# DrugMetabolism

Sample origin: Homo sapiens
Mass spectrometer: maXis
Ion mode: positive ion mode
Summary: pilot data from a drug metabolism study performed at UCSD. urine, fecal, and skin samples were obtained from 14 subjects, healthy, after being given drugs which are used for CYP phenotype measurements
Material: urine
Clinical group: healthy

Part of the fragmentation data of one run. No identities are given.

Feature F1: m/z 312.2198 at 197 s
M/Z	RelativeIntensity (%)
85.024	16
86.027	2
109.060	1
123.115	2
129.086	2
133.104	2
143.087	2
149.059	12
151.108	5
152.112	2
153.120	3
169.122	2
175.148	1
177.040	2
209.073	2
211.093	2
225.144	1
230.098	2
233.118	2
249.219	2
251.118	2
253.147	15
254.122	3
254.145	7
255.113	1
256.121	1
265.082	2
271.075	2
272.080	2
282.124	2
286.137	2
287.141	1
306.944	1
310.164	1
310.387	2
312.218	100

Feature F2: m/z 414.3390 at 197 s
M/Z	RelativeIntensity (%)
116.984	4
117.073	3
135.117	3
142.938	4
160.992	3
165.112	3
201.161	3
213.159	4
216.922	3
219.164	3
237.181	5
237.201	4
252.883	3
288.084	4
293.143	3
295.122	3
298.119	3
313.943	3
313.993	5
333.149	3
374.154	3
412.320	3
414.337	100

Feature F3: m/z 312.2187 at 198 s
M/Z	RelativeIntensity (%)
85.025	8
98.983	3
107.085	2
123.121	4
149.058	8
149.097	3
151.110	4
153.124	3
162.022	4
170.132	4
183.102	3
192.146	3
195.117	3
201.022	2
201.117	2
203.013	4
210.857	2
213.145	2
214.165	2
237.130	2
247.052	3
251.138	3
253.146	13
254.145	7
267.107	4
275.203	2
281.103	2
281.217	2
284.955	3
286.117	3
295.226	2
299.075	3
310.039	2
310.184	4
312.218	100

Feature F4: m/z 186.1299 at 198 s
M/Z	RelativeIntensity (%)
75.022	16
77.006	9
86.097	7
89.039	5
97.966	5
125.984	6
127.095	13
128.092	9
141.966	8
143.066	7
145.063	7
145.105	8
163.113	100
181.012	7
181.133	6
186.132	19

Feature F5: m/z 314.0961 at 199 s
M/Z	RelativeIntensity (%)
81.068	3
85.023	7
109.088	3
121.064	3
123.045	2
136.075	4
143.965	2
144.096	4
149.059	25
150.912	3
153.148	2
157.049	6
167.083	2
171.133	3
175.068	4
180.042	3
212.202	3
213.013	3
250.073	3
253.097	3
253.124	3
254.086	3
255.031	4
255.161	9
267.092	3
280.107	6
281.112	2
281.128	3
283.072	3
292.010	2
296.127	3
299.076	3
303.036	3
310.040	2
312.218	18
314.095	100

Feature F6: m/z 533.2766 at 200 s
M/Z	RelativeIntensity (%)
83.074	6
99.973	5
196.987	5
233.156	5
234.111	6
244.005	5
255.013	6
257.009	9
258.241	6
262.897	7
296.112	6
309.135	6
319.188	9
320.199	6
320.252	6
322.278	5
335.081	6
337.235	5
341.288	6
345.160	6
353.865	5
356.187	8
357.241	31
358.076	8
358.240	8
358.302	12
359.183	9
373.090	5
415.231	8
429.951	5
470.788	6
485.158	5
531.157	49
531.231	6
531.271	6
533.273	100

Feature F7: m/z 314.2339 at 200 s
M/Z	RelativeIntensity (%)
85.025	7
86.030	1
94.028	2
105.029	1
134.056	2
147.119	1
148.194	1
149.059	15
153.127	4
154.130	1
157.046	4
159.022	1
163.146	1
196.989	1
214.975	1
221.149	1
225.105	1
237.142	1
241.094	1
253.063	1
253.123	1
255.114	3
255.159	20
256.167	3
267.091	1
269.127	1
276.180	1
278.223	1
281.118	2
284.132	1
287.140	1
297.123	3
299.077	2
302.156	1
312.214	3
314.234	100

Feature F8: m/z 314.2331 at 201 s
M/Z	RelativeIntensity (%)
77.002	1
79.053	1
85.026	10
85.071	1
93.063	1
94.030	3
105.034	1
135.107	1
144.101	2
149.059	8
150.060	1
153.127	7
154.129	1
157.048	3
158.041	1
171.136	1
173.044	1
255.158	24
256.119	1
256.162	3
257.168	1
281.114	1
288.073	1
297.119	1
300.085	1
314.234	100

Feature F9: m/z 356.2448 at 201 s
M/Z	RelativeIntensity (%)
135.116	6
143.110	6
144.101	8
149.058	5
151.985	6
153.128	31
153.155	5
160.078	3
208.021	6
217.021	5
234.902	4
250.145	6
252.071	3
256.147	4
257.160	5
263.177	5
276.102	4
277.025	4
285.095	5
290.843	4
291.087	3
303.037	5
317.121	8
320.231	6
354.127	4
356.245	100

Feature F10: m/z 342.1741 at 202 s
M/Z	RelativeIntensity (%)
85.026	7
88.034	6
144.098	10
151.114	5
163.074	9
181.066	10
182.079	9
199.085	16
200.082	10
201.078	5
213.081	5
219.172	13
231.138	7
249.184	4
283.058	4
283.101	60
284.103	8
296.131	8
312.870	5
317.100	6
325.853	4
340.352	6
342.177	100

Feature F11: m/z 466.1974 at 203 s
M/Z	RelativeIntensity (%)
111.113	4
118.048	3
144.071	3
173.072	3
175.144	4
182.077	5
196.932	4
205.201	3
236.943	5
238.032	4
241.170	4
242.154	4
251.206	4
254.959	4
265.098	4
269.221	5
274.099	4
285.116	3
286.134	6
293.141	4
331.124	4
332.151	6
339.195	4
343.137	6
349.198	4
375.162	4
383.034	4
388.182	6
406.169	11
407.174	5
420.199	5
426.132	4
430.289	7
439.254	4
450.191	4
466.200	100

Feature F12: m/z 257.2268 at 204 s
M/Z	RelativeIntensity (%)
85.026	5
119.081	12
135.113	5
149.135	5
150.135	5
161.129	14
162.131	6
163.141	4
175.144	19
176.146	7
177.010	4
201.159	5
211.092	5
214.973	8
245.086	5
257.227	100

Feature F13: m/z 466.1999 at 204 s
M/Z	RelativeIntensity (%)
107.062	2
157.094	5
159.036	2
165.120	3
209.121	3
227.187	2
229.126	3
230.061	4
241.129	3
241.160	3
252.131	10
254.144	3
271.853	3
291.059	3
291.122	100
291.238	6
292.129	9
293.108	3
294.023	2
324.032	3
331.127	3
364.139	3
405.277	3
406.193	4
407.182	6
408.128	3
412.276	3
413.281	3
413.475	3
430.292	9
431.297	7
445.179	4
455.010	2
463.271	3
464.267	2
466.197	34

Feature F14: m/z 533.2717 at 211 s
M/Z	RelativeIntensity (%)
163.046	8
199.020	7
275.185	13
281.225	8
295.163	9
298.021	6
299.244	9
302.163	17
305.249	8
327.180	7
330.841	6
333.952	7
337.111	7
339.233	8
342.090	9
357.125	8
357.241	95
358.250	22
372.999	9
373.155	7
376.263	13
407.739	8
416.258	8
416.425	9
442.894	9
450.496	8
475.035	15
477.088	10
487.159	8
488.925	6
489.047	7
492.788	8
495.134	9
505.106	10
531.266	6
533.275	100

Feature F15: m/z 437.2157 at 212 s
M/Z	RelativeIntensity (%)
107.079	6
181.011	11
193.100	5
199.025	24
207.040	6
217.033	14
223.206	9
225.130	7
261.183	29
267.176	7
273.144	5
297.105	5
300.936	7
351.040	7
361.164	7
374.946	7
394.941	7
417.237	5
419.207	20
420.213	6
422.162	7
435.107	8
437.216	100

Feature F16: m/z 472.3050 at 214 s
M/Z	RelativeIntensity (%)
165.127	5
187.112	3
223.043	5
265.155	4
284.178	6
285.106	3
295.204	5
296.223	3
330.869	4
346.032	4
353.089	3
387.134	5
416.197	4
431.038	4
434.812	4
446.996	4
454.257	4
454.290	13
455.292	12
470.269	3
472.307	100

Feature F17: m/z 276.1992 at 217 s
M/Z	RelativeIntensity (%)
95.083	4
97.098	5
98.063	6
111.079	4
115.060	4
125.089	5
129.088	6
139.141	5
163.147	41
171.112	6
181.159	24
199.169	23
200.188	7
215.145	4
218.200	6
236.048	4
259.173	100
260.178	15
261.167	13
262.974	6
264.142	6
274.278	5

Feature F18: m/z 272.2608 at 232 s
M/Z	RelativeIntensity (%)
136.112	27
166.994	36
189.054	36
191.146	30
224.151	36
247.084	26
252.043	31
254.225	31
254.249	100
255.274	36

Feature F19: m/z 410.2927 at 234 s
M/Z	RelativeIntensity (%)
179.174	5
181.003	7
243.172	5
254.114	6
270.972	5
272.939	6
278.870	10
306.836	6
334.217	7
353.023	10
381.201	7
384.811	5
410.289	100

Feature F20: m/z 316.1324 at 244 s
M/Z	RelativeIntensity (%)
98.981	4
149.058	100
150.056	10
172.959	9
194.920	5
194.996	4
201.129	14
214.972	5
216.125	6
232.982	10
256.989	8
257.025	6
265.983	6
270.796	6
272.946	8
273.109	8
293.943	6
297.859	5

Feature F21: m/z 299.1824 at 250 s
M/Z	RelativeIntensity (%)
161.019	6
181.054	5
230.976	5
234.937	5
257.251	13
276.941	10
294.012	9
299.184	100

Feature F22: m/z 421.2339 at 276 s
M/Z	RelativeIntensity (%)
146.979	9
157.042	5
180.985	5
226.952	5
232.957	4
243.136	4
265.256	4
279.085	6
298.918	9
321.148	9
322.902	5
329.835	4
338.124	5
341.264	6
344.117	12
347.885	7
350.975	7
354.911	4
363.096	7
375.880	8
375.959	5
397.015	6
419.212	7
421.234	100

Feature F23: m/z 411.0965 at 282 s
M/Z	RelativeIntensity (%)
101.024	8
186.896	5
216.913	5
246.132	7
247.031	6
254.868	6
273.914	5
288.980	5
302.069	6
326.787	4
348.968	4
351.029	4
366.826	5
367.119	5
372.011	4
411.095	100

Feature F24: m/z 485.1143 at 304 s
M/Z	RelativeIntensity (%)
85.100	6
151.040	4
164.920	4
200.951	5
223.065	6
225.068	4
236.905	4
247.090	4
286.103	6
302.837	4
310.921	7
337.082	5
381.022	4
383.818	3
397.808	4
412.035	4
422.178	4
423.987	4
470.912	3
479.218	3
485.114	100

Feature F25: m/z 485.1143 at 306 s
M/Z	RelativeIntensity (%)
175.125	4
202.977	4
223.069	4
224.064	7
268.844	8
285.274	4
307.034	4
443.001	4
445.192	8
450.242	6
464.146	6
467.327	4
482.219	4
485.115	100

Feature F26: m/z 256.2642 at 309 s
M/Z	RelativeIntensity (%)
90.970	5
97.099	5
99.042	5
100.075	8
133.078	4
159.017	5
174.989	4
177.026	4
196.863	4
213.010	10
213.893	5
214.967	4
228.896	6
256.266	100

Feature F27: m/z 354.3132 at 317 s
M/Z	RelativeIntensity (%)
77.005	8
80.944	7
85.096	7
89.033	9
97.097	6
111.116	10
113.084	9
115.056	7
117.073	10
129.074	6
131.090	8
132.091	6
147.081	11
153.161	6
159.119	5
162.129	7
163.101	9
177.131	9
191.064	8
206.982	10
218.116	7
226.950	6
239.150	6
245.233	7
259.151	6
266.867	5
277.952	6
280.844	6
295.279	5
313.289	23
314.298	12
315.301	10
331.303	100
332.308	12
349.317	6
352.209	7

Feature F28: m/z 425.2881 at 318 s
M/Z	RelativeIntensity (%)
133.957	8
149.016	6
152.991	5
232.997	7
283.874	6
317.866	5
342.863	6
364.895	7
367.195	6
381.349	11
389.021	6
423.158	5
423.267	7
425.289	100

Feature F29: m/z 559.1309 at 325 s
M/Z	RelativeIntensity (%)
83.020	4
92.053	3
223.065	6
224.070	4
226.047	9
227.044	3
260.038	4
281.047	4
283.268	5
297.079	5
299.076	7
303.022	4
303.055	3
330.881	5
352.199	5
356.060	4
357.022	4
357.077	13
372.100	8
373.086	6
373.115	5
374.095	3
375.081	3
395.823	5
397.020	4
411.976	6
497.306	3
498.311	5
501.342	4
513.749	4
516.628	4
518.711	4
520.842	3
544.478	4
557.148	4
559.133	100

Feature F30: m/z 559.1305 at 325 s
M/Z	RelativeIntensity (%)
115.955	1
209.005	1
211.007	1
222.084	1
223.060	6
224.067	2
225.063	4
228.196	1
267.001	1
267.270	1
282.048	1
283.060	1
285.012	2
287.011	2
297.080	3
299.064	1
299.087	1
301.065	3
355.067	1
356.070	2
357.061	5
358.069	2
359.058	1
361.027	1
371.097	3
372.103	5
373.100	6
374.098	5
375.100	1
415.047	1
444.711	1
447.113	2
472.393	2
511.213	1
534.906	2
559.130	100

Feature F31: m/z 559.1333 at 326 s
M/Z	RelativeIntensity (%)
80.947	6
151.033	4
191.103	4
223.061	11
224.064	8
283.049	4
297.077	5
301.164	3
334.121	6
355.059	4
357.067	9
373.101	8
375.114	5
378.084	3
491.887	4
495.578	4
503.151	4
532.985	5
537.344	5
543.394	5
559.133	100

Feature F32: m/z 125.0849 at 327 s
M/Z	RelativeIntensity (%)
116.967	100

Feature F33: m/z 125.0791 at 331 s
M/Z	RelativeIntensity (%)
101.945	16
116.970	36
125.078	100

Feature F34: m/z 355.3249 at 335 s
M/Z	RelativeIntensity (%)
76.022	9
77.001	25
131.083	11
133.087	8
139.114	7
147.008	5
147.079	8
149.098	9
161.122	6
193.996	9
269.253	6
295.280	7
311.860	6
313.293	28
313.928	5
314.301	6
330.877	5
331.303	100
331.992	5
332.299	20
333.314	5
349.322	7
355.329	5

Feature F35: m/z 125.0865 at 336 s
M/Z	RelativeIntensity (%)
83.052	100
98.958	82
116.971	73

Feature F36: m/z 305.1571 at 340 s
M/Z	RelativeIntensity (%)
82.942	4
117.956	4
163.122	5
174.079	4
237.900	4
239.887	6
240.874	6
246.871	8
252.901	5
280.892	7
281.910	9
285.157	5
299.917	11
303.313	5
305.160	100

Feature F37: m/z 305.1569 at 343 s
M/Z	RelativeIntensity (%)
210.897	5
214.052	5
221.096	5
234.894	8
236.893	4
236.918	6
244.054	5
262.899	7
280.898	5
281.894	4
298.921	12
303.133	5
305.157	100

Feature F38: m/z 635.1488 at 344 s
M/Z	RelativeIntensity (%)
301.066	2
358.065	2
611.468	3
633.152	100
633.422	3
633.485	2
635.149	40

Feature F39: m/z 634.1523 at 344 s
M/Z	RelativeIntensity (%)
153.020	4
207.031	5
217.195	3
223.062	7
224.068	4
225.011	4
225.062	6
227.048	3
227.106	3
253.106	3
287.010	3
288.006	5
300.064	9
300.106	4
302.064	3
322.243	4
355.077	4
356.073	5
356.110	3
357.067	9
358.067	4
371.101	5
372.109	4
373.092	10
375.074	3
375.101	5
388.098	5
420.785	3
432.069	8
447.121	4
448.127	4
461.223	3
475.491	3
481.120	4
489.165	4
634.152	100

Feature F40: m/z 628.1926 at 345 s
M/Z	RelativeIntensity (%)
91.059	4
223.063	28
224.060	8
225.041	18
267.997	3
268.981	3
281.054	12
285.011	8
297.081	18
298.080	6
299.065	15
300.065	5
301.067	5
341.015	4
355.012	4
355.072	60
355.115	4
356.072	21
357.066	7
358.949	3
359.024	12
360.025	4
371.102	100
372.100	16
373.097	21
375.098	3
429.093	13
430.089	8
431.079	4
431.104	4
445.123	33
445.190	3
446.120	17
447.104	5
578.137	3
625.029	11
